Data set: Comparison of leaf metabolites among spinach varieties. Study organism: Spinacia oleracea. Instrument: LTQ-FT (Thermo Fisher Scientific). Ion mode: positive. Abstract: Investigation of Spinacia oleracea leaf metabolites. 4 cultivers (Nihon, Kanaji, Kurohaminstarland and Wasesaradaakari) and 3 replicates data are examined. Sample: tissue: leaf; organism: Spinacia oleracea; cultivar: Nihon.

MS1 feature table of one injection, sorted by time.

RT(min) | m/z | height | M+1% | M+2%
55.26 | 394.323 | 6.0e3 | - | -
55.30 | 539.620 | 8.2e3 | - | -
55.30 | 269.809 | 6.3e3 | - | -
55.33 | 810.902 | 3.0e4 | - | -
55.33 | 359.749 | 6.6e3 | - | -
55.33 | 188.017 | 6.6e3 | - | -
55.36 | 1140.651 | 5.6e3 | - | -
55.39 | 1219.565 | 6.1e3 | - | -
55.39 | 553.249 | 3.5e3 | - | -
55.39 | 235.186 | 3.4e3 | - | -
55.42 | 304.636 | 6.6e3 | - | -
55.42 | 1361.263 | 6.5e3 | - | -
55.42 | 380.042 | 6.1e3 | - | -
55.42 | 609.243 | 5.5e3 | - | -
55.48 | 308.000 | 2.2e4 | - | -
55.48 | 309.997 | 1.8e4 | - | -
55.51 | 547.935 | 1.1e4 | - | -
55.51 | 562.838 | 5.7e3 | - | -
55.54 | 380.037 | 8.7e3 | - | -
55.54 | 269.813 | 8.5e3 | - | -
55.54 | 984.314 | 7.8e3 | - | -
55.57 | 311.995 | 1.0e4 | - | -
55.57 | 1360.759 | 6.4e3 | - | -
55.57 | 570.313 | 4.2e3 | - | -
55.60 | 188.019 | 1.4e4 | - | -
55.60 | 189.018 | 9.5e3 | - | -
55.60 | 579.270 | 6.3e3 | - | -
55.60 | 117.590 | 5.5e3 | - | -
55.63 | 1080.554 | 1.0e4 | - | -
55.63 | 394.331 | 8.6e3 | - | -
55.63 | 270.307 | 6.3e3 | - | -
55.63 | 1254.536 | 5.5e3 | - | -
55.66 | 810.399 | 4.6e4 | - | -
55.66 | 612.208 | 1.1e4 | - | -
55.66 | 562.337 | 1.0e4 | - | -
55.66 | 812.918 | 6.5e3 | - | -
55.69 | 405.460 | 1.1e4 | - | -
55.69 | 1361.763 | 9.7e3 | - | -
55.69 | 755.063 | 8.9e3 | - | -
55.69 | 551.853 | 7.7e3 | - | -
55.69 | 359.747 | 7.6e3 | - | -
55.72 | 309.998 | 2.6e4 | - | -
55.75 | 571.328 | 9.2e3 | - | -
55.81 | 308.001 | 4.1e4 | - | -
55.84 | 309.998 | 2.9e4 | - | -
55.84 | 541.286 | 2.6e4 | - | -
55.84 | 189.018 | 1.7e4 | - | -
55.84 | 609.242 | 8.9e3 | - | -
55.84 | 117.590 | 7.9e3 | - | -
55.87 | 235.183 | 1.9e4 | - | -
55.87 | 610.211 | 6.0e3 | - | -
55.87 | 236.180 | 4.8e3 | - | -
55.89 | 381.036 | 2.9e4 | 17 | -
55.89 | 394.334 | 7.6e3 | - | -
55.89 | 359.754 | 6.9e3 | - | -
55.89 | 405.449 | 5.3e3 | - | -
55.92 | 610.268 | 1.6e4 | - | -
55.92 | 541.616 | 1.3e4 | - | -
55.92 | 304.637 | 1.3e4 | - | -
55.92 | 548.269 | 7.5e3 | - | -
55.92 | 609.311 | 6.6e3 | - | -
55.92 | 1219.565 | 6.5e3 | - | -
55.92 | 309.004 | 4.9e3 | - | -
55.92 | 540.628 | 3.9e3 | - | -
55.92 | 405.185 | 2.8e3 | - | -
55.95 | 985.318 | 6.5e3 | - | -
55.95 | 377.032 | 6.4e3 | - | -
55.95 | 751.070 | 5.2e3 | - | -
55.98 | 378.027 | 3.2e4 | - | -
56.01 | 309.998 | 3.1e4 | 14 | -
56.01 | 382.029 | 2.3e4 | - | -
56.01 | 188.019 | 1.9e4 | - | -
56.01 | 376.023 | 1.2e4 | - | -
56.01 | 1081.227 | 4.5e3 | - | -
56.04 | 810.433 | 4.1e4 | - | -
56.04 | 308.001 | 3.5e4 | - | -
56.04 | 540.604 | 2.6e4 | - | -
56.04 | 189.018 | 1.7e4 | - | -
56.04 | 810.952 | 1.4e4 | - | -
56.04 | 189.019 | 7.1e3 | - | -
56.04 | 810.974 | 5.1e3 | - | -
56.07 | 405.209 | 1.4e4 | - | -
56.07 | 539.626 | 1.2e4 | - | -
56.07 | 377.036 | 1.0e4 | - | -
56.07 | 269.809 | 7.6e3 | - | -
56.11 | 625.276 | 8.3e3 | - | -
56.14 | 377.046 | 1.0e4 | - | -
56.17 | 236.183 | 4.0e4 | - | -
56.17 | 541.271 | 3.6e3 | - | -
56.19 | 405.202 | 9.9e3 | - | -
56.19 | 215.849 | 7.8e3 | - | -
56.19 | 405.216 | 5.0e3 | - | -
56.23 | 405.460 | 8.1e3 | - | -
56.26 | 751.070 | 6.1e3 | - | -
56.26 | 610.212 | 5.8e3 | - | -
56.26 | 236.179 | 4.7e3 | - | -
56.29 | 236.184 | 3.9e4 | - | -
56.29 | 1361.767 | 9.5e3 | - | -
56.29 | 611.271 | 4.4e3 | - | -
56.32 | 1101.636 | 5.1e3 | - | -
56.38 | 188.020 | 1.6e4 | - | -
56.38 | 540.621 | 1.1e4 | - | -
56.40 | 378.028 | 3.0e4 | 13 | -
56.40 | 189.019 | 5.2e3 | - | -
56.40 | 540.628 | 3.5e3 | - | -
56.43 | 405.189 | 3.3e3 | - | -
56.46 | 611.299 | 5.1e3 | - | -
56.49 | 844.459 | 6.9e3 | - | -
56.49 | 394.326 | 6.2e3 | - | -
56.49 | 1219.564 | 5.8e3 | - | -
56.52 | 984.314 | 8.1e3 | - | -
56.52 | 811.940 | 5.3e3 | - | -
56.55 | 304.637 | 1.1e4 | - | -
56.55 | 1361.265 | 9.3e3 | - | -
56.58 | 188.020 | 1.8e4 | - | -
56.58 | 415.198 | 8.1e3 | - | -
56.58 | 405.217 | 4.4e3 | - | -
56.64 | 1116.058 | 6.1e3 | - | -
56.64 | 554.265 | 4.3e3 | - | -
56.67 | 812.919 | 6.6e3 | - | -
56.67 | 405.452 | 6.5e3 | - | -
56.67 | 311.001 | 5.7e3 | - | -
56.73 | 188.019 | 1.6e4 | - | -
56.79 | 548.269 | 1.1e4 | - | -
56.79 | 1123.612 | 4.3e3 | - | -
56.82 | 810.306 | 4.4e3 | - | -
